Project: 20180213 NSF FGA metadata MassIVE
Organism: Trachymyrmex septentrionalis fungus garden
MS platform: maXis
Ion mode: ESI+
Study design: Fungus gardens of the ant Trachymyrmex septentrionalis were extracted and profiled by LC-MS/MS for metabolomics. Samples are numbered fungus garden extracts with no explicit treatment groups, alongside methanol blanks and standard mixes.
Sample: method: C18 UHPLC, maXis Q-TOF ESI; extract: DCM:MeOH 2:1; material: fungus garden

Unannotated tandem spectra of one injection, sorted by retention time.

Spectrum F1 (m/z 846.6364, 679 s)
add_peak(846.639, 100)
add_peak(844.056, 15)
add_peak(521.304, 10)
add_peak(309.279, 10)
add_peak(145.073, 9)
add_peak(525.168, 9)
add_peak(606.576, 8)
add_peak(780.497, 8)
add_peak(280.082, 8)
add_peak(259.013, 8)

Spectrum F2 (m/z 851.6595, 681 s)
add_peak(851.661, 100)
add_peak(175.033, 33)
add_peak(226.961, 28)
add_peak(117.974, 20)
add_peak(684.436, 20)
add_peak(163.003, 20)
add_peak(357.066, 19)
add_peak(226.929, 18)
add_peak(648.935, 18)
add_peak(496.277, 18)

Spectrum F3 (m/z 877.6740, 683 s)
add_peak(877.671, 100)
add_peak(602.995, 13)
add_peak(434.968, 13)
add_peak(571.231, 12)
add_peak(671.041, 12)
add_peak(876.147, 11)
add_peak(189.144, 11)
add_peak(808.974, 10)
add_peak(530.981, 10)
add_peak(215.170, 9)

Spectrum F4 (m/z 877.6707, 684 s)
add_peak(877.677, 100)
add_peak(541.119, 16)
add_peak(511.148, 13)
add_peak(381.036, 11)
add_peak(327.229, 10)
add_peak(674.980, 10)
add_peak(792.047, 9)
add_peak(247.000, 9)
add_peak(397.031, 9)
add_peak(325.159, 8)

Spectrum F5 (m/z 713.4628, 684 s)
add_peak(713.462, 100)
add_peak(577.019, 13)
add_peak(112.113, 13)
add_peak(245.074, 13)
add_peak(359.088, 12)
add_peak(158.973, 12)
add_peak(711.384, 11)
add_peak(204.979, 11)
add_peak(186.137, 10)
add_peak(394.385, 10)

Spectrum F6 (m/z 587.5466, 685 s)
add_peak(587.542, 100)
add_peak(167.988, 7)
add_peak(585.283, 7)
add_peak(539.271, 7)
add_peak(203.067, 7)
add_peak(287.145, 7)
add_peak(304.969, 6)
add_peak(208.161, 6)
add_peak(289.774, 6)
add_peak(154.987, 6)

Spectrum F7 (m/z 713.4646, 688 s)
add_peak(713.467, 100)
add_peak(710.564, 8)
add_peak(594.549, 7)
add_peak(153.136, 7)
add_peak(671.999, 6)
add_peak(257.151, 6)
add_peak(630.964, 6)
add_peak(423.132, 5)
add_peak(293.130, 5)
add_peak(172.992, 5)

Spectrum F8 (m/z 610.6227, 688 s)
add_peak(310.308, 100)
add_peak(282.275, 80)
add_peak(327.328, 58)
add_peak(311.311, 51)
add_peak(283.280, 33)
add_peak(608.759, 24)
add_peak(299.300, 22)
add_peak(337.142, 18)
add_peak(309.322, 18)
add_peak(129.980, 16)

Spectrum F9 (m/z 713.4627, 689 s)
add_peak(710.035, 100)
add_peak(199.946, 96)
add_peak(158.963, 95)
add_peak(206.972, 89)
add_peak(170.964, 87)
add_peak(583.048, 77)
add_peak(547.218, 74)
add_peak(711.428, 74)
add_peak(439.314, 72)
add_peak(574.995, 71)

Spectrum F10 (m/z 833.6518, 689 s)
add_peak(833.650, 100)
add_peak(831.576, 8)
add_peak(295.135, 8)
add_peak(469.302, 8)
add_peak(831.622, 8)
add_peak(265.965, 6)
add_peak(731.350, 6)
add_peak(687.536, 6)
add_peak(364.987, 6)
add_peak(692.501, 5)

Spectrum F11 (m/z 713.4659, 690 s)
add_peak(713.474, 100)
add_peak(587.544, 12)
add_peak(149.074, 10)
add_peak(158.962, 9)
add_peak(645.485, 8)
add_peak(588.565, 7)
add_peak(509.031, 7)
add_peak(140.967, 7)
add_peak(669.009, 7)
add_peak(347.249, 7)

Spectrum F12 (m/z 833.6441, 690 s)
add_peak(833.644, 100)
add_peak(831.590, 34)
add_peak(129.987, 12)
add_peak(772.072, 10)
add_peak(219.066, 10)
add_peak(547.297, 9)
add_peak(394.841, 9)
add_peak(707.988, 8)
add_peak(795.126, 8)
add_peak(284.975, 7)

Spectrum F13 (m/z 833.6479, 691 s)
add_peak(833.651, 100)
add_peak(831.566, 14)
add_peak(311.001, 13)
add_peak(265.237, 13)
add_peak(764.483, 12)
add_peak(705.056, 11)
add_peak(831.631, 11)
add_peak(788.923, 11)
add_peak(713.475, 11)
add_peak(302.971, 9)

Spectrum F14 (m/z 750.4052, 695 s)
add_peak(709.383, 100)
add_peak(711.374, 45)
add_peak(710.381, 27)
add_peak(712.381, 25)
add_peak(713.459, 16)
add_peak(725.841, 15)
add_peak(404.240, 11)
add_peak(378.187, 10)
add_peak(691.487, 10)
add_peak(489.112, 9)

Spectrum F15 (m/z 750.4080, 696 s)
add_peak(709.378, 100)
add_peak(711.378, 41)
add_peak(710.377, 30)
add_peak(712.381, 17)
add_peak(713.457, 6)
add_peak(301.045, 5)
add_peak(693.349, 4)
add_peak(705.498, 4)
add_peak(746.166, 4)
add_peak(694.344, 4)

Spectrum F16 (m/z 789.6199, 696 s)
add_peak(789.617, 100)
add_peak(585.239, 17)
add_peak(709.373, 14)
add_peak(245.902, 13)
add_peak(532.994, 12)
add_peak(204.982, 11)
add_peak(628.855, 11)
add_peak(641.443, 11)
add_peak(634.907, 11)
add_peak(710.380, 11)

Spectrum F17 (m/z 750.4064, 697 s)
add_peak(709.381, 100)
add_peak(710.384, 52)
add_peak(711.383, 41)
add_peak(712.388, 13)
add_peak(713.379, 3)
add_peak(710.301, 2)
add_peak(713.469, 2)
add_peak(653.316, 2)

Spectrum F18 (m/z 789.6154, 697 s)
add_peak(789.622, 100)
add_peak(709.372, 15)
add_peak(786.569, 12)
add_peak(717.560, 11)
add_peak(765.010, 10)
add_peak(492.332, 9)
add_peak(158.985, 9)
add_peak(711.368, 9)
add_peak(787.603, 9)
add_peak(710.380, 8)

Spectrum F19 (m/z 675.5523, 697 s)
add_peak(675.551, 100)
add_peak(673.535, 26)
add_peak(563.430, 13)
add_peak(469.203, 12)
add_peak(374.283, 11)
add_peak(673.593, 10)
add_peak(361.005, 9)
add_peak(428.017, 9)
add_peak(267.016, 9)
add_peak(117.957, 8)

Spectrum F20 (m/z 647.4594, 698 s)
add_peak(347.162, 100)
add_peak(198.091, 85)
add_peak(400.292, 78)
add_peak(279.044, 74)
add_peak(167.141, 71)
add_peak(147.100, 70)
add_peak(442.298, 67)
add_peak(132.089, 64)
add_peak(329.161, 61)
add_peak(315.180, 55)

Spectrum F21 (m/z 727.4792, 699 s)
add_peak(727.474, 100)
add_peak(725.458, 33)
add_peak(247.204, 15)
add_peak(685.415, 14)
add_peak(158.964, 13)
add_peak(459.045, 12)
add_peak(333.015, 11)
add_peak(725.159, 11)
add_peak(686.438, 10)
add_peak(725.504, 10)

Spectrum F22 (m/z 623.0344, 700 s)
add_peak(540.007, 100)
add_peak(558.031, 90)
add_peak(475.984, 54)
add_peak(413.976, 51)
add_peak(477.987, 43)
add_peak(415.975, 33)
add_peak(353.967, 30)
add_peak(455.975, 22)
add_peak(311.976, 19)
add_peak(395.981, 19)

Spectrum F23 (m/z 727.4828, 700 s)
add_peak(727.481, 100)
add_peak(724.827, 33)
add_peak(725.830, 26)
add_peak(685.441, 24)
add_peak(511.162, 20)
add_peak(143.078, 20)
add_peak(288.167, 19)
add_peak(410.209, 17)
add_peak(686.453, 17)
add_peak(115.963, 16)

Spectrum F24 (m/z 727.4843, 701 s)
add_peak(727.482, 100)
add_peak(685.433, 18)
add_peak(725.158, 12)
add_peak(643.027, 10)
add_peak(681.136, 9)
add_peak(725.467, 9)
add_peak(421.392, 9)
add_peak(222.119, 8)
add_peak(660.268, 8)
add_peak(217.096, 8)

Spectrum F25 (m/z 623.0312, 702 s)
add_peak(540.002, 100)
add_peak(623.029, 65)
add_peak(558.011, 41)
add_peak(413.976, 35)
add_peak(477.982, 34)
add_peak(475.992, 18)
add_peak(520.007, 13)
add_peak(290.937, 12)
add_peak(189.946, 12)
add_peak(393.965, 11)

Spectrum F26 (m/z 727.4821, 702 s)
add_peak(727.482, 100)
add_peak(685.443, 13)
add_peak(725.475, 12)
add_peak(233.979, 8)
add_peak(725.144, 7)
add_peak(278.068, 6)
add_peak(337.118, 6)
add_peak(393.304, 6)
add_peak(283.045, 6)
add_peak(632.675, 5)

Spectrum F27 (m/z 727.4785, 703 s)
add_peak(727.476, 100)
add_peak(709.230, 8)
add_peak(725.192, 7)
add_peak(383.105, 7)
add_peak(556.223, 6)
add_peak(725.756, 6)
add_peak(487.012, 6)
add_peak(589.953, 6)
add_peak(725.836, 5)
add_peak(179.010, 5)

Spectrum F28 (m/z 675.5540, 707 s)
add_peak(675.551, 100)
add_peak(158.967, 17)
add_peak(296.990, 15)
add_peak(115.965, 12)
add_peak(164.082, 11)
add_peak(629.316, 11)
add_peak(468.977, 11)
add_peak(238.902, 10)
add_peak(507.819, 10)
add_peak(673.416, 9)

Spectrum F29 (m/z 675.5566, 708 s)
add_peak(675.554, 100)
add_peak(158.960, 22)
add_peak(224.082, 18)
add_peak(245.086, 17)
add_peak(147.004, 16)
add_peak(190.968, 16)
add_peak(434.291, 15)
add_peak(310.225, 15)
add_peak(634.038, 15)
add_peak(469.001, 14)

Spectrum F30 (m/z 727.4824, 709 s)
add_peak(727.482, 100)
add_peak(685.442, 7)
add_peak(725.173, 4)
add_peak(725.511, 3)
add_peak(564.409, 2)
add_peak(643.390, 2)
add_peak(133.968, 2)
add_peak(257.056, 2)
add_peak(522.993, 2)
add_peak(201.106, 2)

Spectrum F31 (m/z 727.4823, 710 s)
add_peak(727.484, 100)
add_peak(685.433, 7)
add_peak(725.174, 4)
add_peak(725.842, 4)
add_peak(725.491, 4)
add_peak(251.128, 2)
add_peak(204.060, 2)
add_peak(134.055, 2)
add_peak(350.115, 2)
add_peak(327.144, 2)

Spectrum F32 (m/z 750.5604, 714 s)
add_peak(705.501, 100)
add_peak(706.506, 44)
add_peak(579.370, 39)
add_peak(453.217, 37)
add_peak(681.278, 32)
add_peak(747.503, 20)
add_peak(724.826, 20)
add_peak(287.161, 16)
add_peak(258.008, 16)
add_peak(547.012, 16)

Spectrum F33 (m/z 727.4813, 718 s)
add_peak(727.487, 100)
add_peak(725.472, 2)
add_peak(642.374, 2)
add_peak(725.510, 1)
add_peak(115.971, 1)
add_peak(686.438, 1)
add_peak(255.057, 1)
add_peak(318.129, 1)
add_peak(295.063, 1)
add_peak(582.966, 1)

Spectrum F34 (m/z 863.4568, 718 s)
add_peak(727.481, 100)
add_peak(728.484, 35)
add_peak(729.484, 12)
add_peak(796.730, 11)
add_peak(508.957, 10)
add_peak(382.996, 10)
add_peak(639.903, 10)
add_peak(402.958, 10)
add_peak(158.945, 9)
add_peak(861.818, 9)

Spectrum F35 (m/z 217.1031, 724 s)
add_peak(217.101, 100)
add_peak(135.916, 15)
add_peak(134.071, 10)
add_peak(177.129, 9)
add_peak(189.102, 6)
add_peak(133.069, 5)

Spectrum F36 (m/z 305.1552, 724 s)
add_peak(199.871, 100)
add_peak(303.167, 34)

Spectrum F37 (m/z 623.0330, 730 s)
add_peak(623.032, 100)
add_peak(540.010, 91)
add_peak(475.996, 43)
add_peak(477.991, 42)
add_peak(558.015, 30)
add_peak(455.989, 23)
add_peak(415.975, 23)
add_peak(393.969, 20)
add_peak(413.976, 18)
add_peak(331.951, 17)

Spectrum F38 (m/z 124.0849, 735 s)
add_peak(124.088, 100)
add_peak(107.059, 18)
add_peak(122.085, 14)
add_peak(121.084, 12)

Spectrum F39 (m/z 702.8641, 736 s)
add_peak(226.949, 100)
add_peak(158.962, 23)
add_peak(362.922, 11)
add_peak(430.910, 5)
add_peak(228.875, 5)
add_peak(164.016, 4)
add_peak(228.954, 4)
add_peak(699.049, 4)
add_peak(227.006, 3)
add_peak(227.954, 3)

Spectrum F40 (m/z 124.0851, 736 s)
add_peak(124.085, 100)
add_peak(106.060, 26)
add_peak(105.063, 14)
add_peak(107.059, 14)

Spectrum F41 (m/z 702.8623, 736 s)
add_peak(226.950, 100)
add_peak(158.962, 30)
add_peak(362.920, 11)
add_peak(269.956, 9)
add_peak(317.974, 9)
add_peak(327.079, 9)
add_peak(373.772, 9)
add_peak(294.932, 9)
add_peak(362.842, 9)
add_peak(140.064, 8)

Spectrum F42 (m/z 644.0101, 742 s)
add_peak(644.008, 100)
add_peak(362.859, 11)
add_peak(496.772, 11)
add_peak(385.050, 10)
add_peak(189.868, 9)
add_peak(242.842, 9)
add_peak(489.136, 8)
add_peak(300.874, 8)
add_peak(346.672, 8)
add_peak(574.614, 8)

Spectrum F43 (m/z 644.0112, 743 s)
add_peak(644.017, 100)
add_peak(534.191, 16)
add_peak(574.667, 16)
add_peak(356.949, 16)
add_peak(238.924, 15)
add_peak(251.234, 15)
add_peak(333.046, 14)
add_peak(378.996, 13)
add_peak(337.790, 12)
add_peak(360.831, 12)

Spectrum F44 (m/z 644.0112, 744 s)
add_peak(644.006, 100)
add_peak(172.865, 15)
add_peak(254.137, 15)
add_peak(214.914, 14)
add_peak(332.986, 13)
add_peak(256.781, 13)
add_peak(212.915, 11)
add_peak(206.768, 11)
add_peak(524.970, 11)
add_peak(244.887, 10)

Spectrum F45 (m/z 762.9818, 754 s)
add_peak(677.963, 100)
add_peak(602.023, 84)
add_peak(721.948, 79)
add_peak(695.970, 61)
add_peak(540.016, 28)
add_peak(739.968, 16)
add_peak(722.960, 15)
add_peak(413.984, 13)
add_peak(502.014, 13)
add_peak(675.970, 12)

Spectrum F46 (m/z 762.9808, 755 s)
add_peak(677.968, 100)
add_peak(721.951, 53)
add_peak(695.971, 36)
add_peak(602.022, 29)
add_peak(739.955, 25)
add_peak(675.966, 14)
add_peak(723.951, 14)
add_peak(678.971, 13)
add_peak(540.008, 11)
add_peak(696.969, 11)

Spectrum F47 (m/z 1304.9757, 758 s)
add_peak(701.958, 100)
add_peak(703.956, 43)
add_peak(711.955, 31)
add_peak(1304.975, 27)
add_peak(713.951, 23)
add_peak(683.955, 15)
add_peak(702.961, 12)
add_peak(685.938, 8)
add_peak(714.966, 5)
add_peak(724.978, 4)

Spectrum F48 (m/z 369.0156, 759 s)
add_peak(288.983, 100)
add_peak(290.981, 71)
add_peak(276.974, 59)
add_peak(284.288, 56)
add_peak(355.956, 56)
add_peak(267.980, 55)
add_peak(156.885, 54)
add_peak(188.897, 54)
add_peak(214.913, 52)
add_peak(313.946, 52)

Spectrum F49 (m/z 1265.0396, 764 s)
add_peak(644.007, 100)
add_peak(645.010, 20)
add_peak(622.032, 13)
add_peak(1017.187, 7)
add_peak(314.870, 7)
add_peak(644.935, 7)
add_peak(890.784, 7)
add_peak(1035.431, 6)
add_peak(957.807, 6)
add_peak(900.454, 6)

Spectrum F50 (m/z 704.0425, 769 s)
add_peak(644.014, 100)
add_peak(644.996, 29)
add_peak(602.016, 27)
add_peak(547.235, 24)
add_peak(235.908, 21)
add_peak(622.041, 20)
add_peak(525.246, 18)
add_peak(623.001, 18)
add_peak(546.709, 18)
add_peak(450.754, 16)

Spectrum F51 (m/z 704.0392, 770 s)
add_peak(644.006, 100)
add_peak(602.030, 24)
add_peak(622.022, 21)
add_peak(329.001, 16)
add_peak(378.795, 14)
add_peak(645.008, 14)
add_peak(277.903, 13)
add_peak(619.836, 13)
add_peak(287.805, 12)
add_peak(571.282, 12)

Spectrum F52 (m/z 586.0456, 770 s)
add_peak(558.026, 100)
add_peak(391.984, 20)
add_peak(459.125, 19)
add_peak(304.753, 18)
add_peak(452.720, 17)
add_peak(165.023, 16)
add_peak(373.775, 16)
add_peak(408.872, 15)
add_peak(247.948, 15)
add_peak(475.991, 14)

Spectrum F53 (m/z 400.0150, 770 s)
add_peak(115.958, 100)
add_peak(133.967, 51)
add_peak(393.965, 22)
add_peak(113.963, 15)
add_peak(298.969, 13)
add_peak(375.956, 12)
add_peak(331.948, 10)
add_peak(349.958, 9)
add_peak(277.964, 9)
add_peak(131.970, 8)

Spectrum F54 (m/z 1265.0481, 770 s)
add_peak(644.014, 100)
add_peak(645.016, 15)
add_peak(894.309, 14)
add_peak(707.984, 11)
add_peak(622.023, 11)
add_peak(644.452, 9)
add_peak(711.875, 9)
add_peak(664.760, 8)
add_peak(968.568, 8)
add_peak(230.891, 8)

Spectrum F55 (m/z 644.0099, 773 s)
add_peak(644.005, 100)
add_peak(602.025, 58)
add_peak(603.021, 18)
add_peak(288.988, 12)
add_peak(541.001, 11)
add_peak(239.943, 11)
add_peak(185.011, 10)
add_peak(336.872, 9)
add_peak(622.036, 9)
add_peak(518.038, 9)

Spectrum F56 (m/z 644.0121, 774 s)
add_peak(644.009, 100)
add_peak(602.021, 42)
add_peak(518.011, 10)
add_peak(603.020, 10)
add_peak(604.977, 9)
add_peak(359.741, 7)
add_peak(597.940, 7)
add_peak(488.661, 7)
add_peak(540.003, 7)
add_peak(531.693, 7)

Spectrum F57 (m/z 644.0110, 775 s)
add_peak(644.011, 100)
add_peak(602.027, 36)
add_peak(603.040, 18)
add_peak(123.998, 16)
add_peak(582.020, 12)
add_peak(120.974, 11)
add_peak(116.965, 10)
add_peak(358.775, 9)
add_peak(567.038, 9)
add_peak(497.034, 9)

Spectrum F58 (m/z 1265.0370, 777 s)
add_peak(644.017, 100)
add_peak(645.020, 19)
add_peak(622.032, 12)
add_peak(580.553, 7)
add_peak(858.657, 5)
add_peak(645.085, 5)
add_peak(921.929, 5)
add_peak(604.122, 4)
add_peak(1001.447, 4)
add_peak(512.720, 4)

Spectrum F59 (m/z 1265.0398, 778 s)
add_peak(644.004, 100)
add_peak(645.007, 18)
add_peak(643.922, 16)
add_peak(863.778, 12)
add_peak(644.338, 11)
add_peak(576.137, 9)
add_peak(837.370, 9)
add_peak(622.039, 9)
add_peak(847.650, 9)
add_peak(564.123, 8)

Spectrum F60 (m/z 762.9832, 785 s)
add_peak(677.964, 100)
add_peak(721.953, 61)
add_peak(695.967, 42)
add_peak(739.985, 22)
add_peak(602.029, 21)
add_peak(678.980, 16)
add_peak(540.001, 13)
add_peak(655.959, 11)
add_peak(582.012, 11)
add_peak(679.963, 9)

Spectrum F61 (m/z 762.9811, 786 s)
add_peak(677.970, 100)
add_peak(721.958, 55)
add_peak(695.978, 52)
add_peak(602.033, 45)
add_peak(739.963, 37)
add_peak(678.959, 20)
add_peak(615.955, 18)
add_peak(722.964, 18)
add_peak(477.987, 16)
add_peak(455.988, 15)

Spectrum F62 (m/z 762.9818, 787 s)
add_peak(721.962, 100)
add_peak(677.966, 92)
add_peak(695.983, 49)
add_peak(739.979, 44)
add_peak(540.041, 29)
add_peak(722.976, 28)
add_peak(540.009, 25)
add_peak(602.033, 17)
add_peak(622.041, 15)
add_peak(705.986, 14)

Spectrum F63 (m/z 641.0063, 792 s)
add_peak(602.029, 100)
add_peak(539.971, 18)
add_peak(582.029, 17)
add_peak(378.847, 16)
add_peak(603.022, 16)
add_peak(328.000, 15)
add_peak(540.013, 14)
add_peak(519.008, 12)
add_peak(393.968, 11)
add_peak(465.810, 10)

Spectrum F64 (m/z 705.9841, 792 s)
add_peak(644.009, 100)
add_peak(705.980, 62)
add_peak(602.032, 24)
add_peak(562.007, 20)
add_peak(645.065, 19)
add_peak(630.939, 14)
add_peak(665.957, 13)
add_peak(582.002, 12)
add_peak(538.000, 11)
add_peak(622.012, 11)

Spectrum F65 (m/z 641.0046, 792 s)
add_peak(602.020, 100)
add_peak(540.004, 22)
add_peak(330.056, 17)
add_peak(548.017, 15)
add_peak(641.005, 12)
add_peak(601.937, 12)
add_peak(422.941, 12)
add_peak(606.663, 11)
add_peak(455.971, 9)
add_peak(466.049, 9)

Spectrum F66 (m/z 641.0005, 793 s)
add_peak(602.026, 100)
add_peak(641.004, 27)
add_peak(373.762, 9)
add_peak(443.396, 9)
add_peak(520.005, 9)
add_peak(319.782, 9)
add_peak(385.718, 9)
add_peak(274.943, 8)
add_peak(604.014, 6)
add_peak(539.836, 6)

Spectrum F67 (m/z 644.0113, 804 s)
add_peak(644.013, 100)
add_peak(602.021, 41)
add_peak(207.944, 14)
add_peak(312.907, 12)
add_peak(604.019, 12)
add_peak(336.857, 10)
add_peak(472.725, 9)
add_peak(466.786, 9)
add_peak(581.877, 8)
add_peak(582.018, 8)

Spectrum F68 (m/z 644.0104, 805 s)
add_peak(644.012, 100)
add_peak(602.022, 53)
add_peak(562.010, 17)
add_peak(633.013, 11)
add_peak(414.897, 10)
add_peak(603.035, 9)
add_peak(527.927, 9)
add_peak(558.035, 9)
add_peak(232.990, 8)
add_peak(637.964, 8)

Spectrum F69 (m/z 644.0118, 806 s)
add_peak(644.007, 100)
add_peak(602.025, 83)
add_peak(129.069, 14)
add_peak(564.017, 13)
add_peak(521.004, 12)
add_peak(641.005, 11)
add_peak(305.977, 11)
add_peak(214.910, 10)
add_peak(639.951, 9)
add_peak(312.990, 8)

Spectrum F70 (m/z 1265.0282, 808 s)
add_peak(644.014, 100)
add_peak(645.009, 26)
add_peak(682.628, 12)
add_peak(643.919, 11)
add_peak(1100.307, 9)
add_peak(646.039, 8)
add_peak(1159.702, 7)
add_peak(1138.286, 7)
add_peak(646.002, 6)
add_peak(1109.657, 6)

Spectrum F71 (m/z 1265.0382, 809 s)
add_peak(644.010, 100)
add_peak(645.029, 14)
add_peak(622.042, 10)
add_peak(916.512, 8)
add_peak(626.616, 8)
add_peak(643.790, 8)
add_peak(490.689, 7)
add_peak(600.152, 6)
add_peak(1106.409, 6)
add_peak(1065.269, 6)

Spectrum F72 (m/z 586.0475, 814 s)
add_peak(558.018, 100)
add_peak(455.987, 23)
add_peak(559.046, 14)
add_peak(272.929, 13)
add_peak(413.981, 12)
add_peak(290.869, 11)
add_peak(332.824, 11)
add_peak(490.119, 10)
add_peak(227.991, 10)
add_peak(373.941, 9)

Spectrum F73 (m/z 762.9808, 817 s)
add_peak(677.963, 100)
add_peak(721.954, 59)
add_peak(695.966, 55)
add_peak(140.074, 33)
add_peak(455.982, 25)
add_peak(678.947, 19)
add_peak(602.043, 19)
add_peak(539.995, 16)
add_peak(624.996, 16)
add_peak(477.990, 16)

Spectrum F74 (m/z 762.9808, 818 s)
add_peak(677.963, 100)
add_peak(721.953, 65)
add_peak(602.035, 28)
add_peak(540.005, 23)
add_peak(679.977, 23)
add_peak(622.020, 19)
add_peak(678.974, 18)
add_peak(739.982, 17)
add_peak(502.008, 15)
add_peak(713.968, 13)

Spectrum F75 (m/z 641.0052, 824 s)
add_peak(602.019, 100)
add_peak(641.007, 28)
add_peak(631.002, 16)
add_peak(339.976, 12)
add_peak(329.992, 11)
add_peak(540.017, 10)
add_peak(553.051, 10)
add_peak(618.967, 10)
add_peak(323.103, 9)
add_peak(540.042, 9)

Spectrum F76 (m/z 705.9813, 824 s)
add_peak(644.009, 100)
add_peak(705.986, 80)
add_peak(602.031, 46)
add_peak(645.012, 21)
add_peak(477.996, 16)
add_peak(155.078, 13)
add_peak(646.022, 13)
add_peak(644.063, 13)
add_peak(166.022, 12)
add_peak(603.006, 12)

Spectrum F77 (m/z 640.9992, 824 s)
add_peak(602.018, 100)
add_peak(640.992, 28)
add_peak(212.154, 13)
add_peak(603.023, 13)
add_peak(517.995, 10)
add_peak(525.817, 10)
add_peak(581.991, 10)
add_peak(378.969, 10)
add_peak(622.058, 10)
add_peak(537.931, 8)

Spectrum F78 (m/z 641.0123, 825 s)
add_peak(602.029, 100)
add_peak(623.506, 28)
add_peak(562.011, 25)
add_peak(518.006, 20)
add_peak(538.897, 20)
add_peak(582.026, 17)
add_peak(445.154, 15)
add_peak(388.895, 14)
add_peak(530.045, 14)
add_peak(601.932, 13)

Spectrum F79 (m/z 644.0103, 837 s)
add_peak(644.004, 100)
add_peak(602.020, 37)
add_peak(603.059, 14)
add_peak(604.015, 13)
add_peak(282.902, 13)
add_peak(376.857, 12)
add_peak(110.982, 12)
add_peak(220.927, 12)
add_peak(300.684, 11)
add_peak(415.940, 9)

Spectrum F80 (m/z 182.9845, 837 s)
add_peak(97.967, 100)
add_peak(118.931, 23)
add_peak(113.966, 19)
add_peak(95.969, 16)
add_peak(126.961, 15)
add_peak(100.929, 15)
add_peak(141.956, 14)
add_peak(150.979, 14)
add_peak(114.965, 13)
add_peak(167.999, 13)

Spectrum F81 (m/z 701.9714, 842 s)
add_peak(644.014, 100)
add_peak(602.022, 65)
add_peak(685.948, 16)
add_peak(556.703, 14)
add_peak(418.892, 14)
add_peak(659.927, 10)
add_peak(470.836, 9)
add_peak(558.034, 9)
add_peak(645.056, 8)
add_peak(696.965, 8)
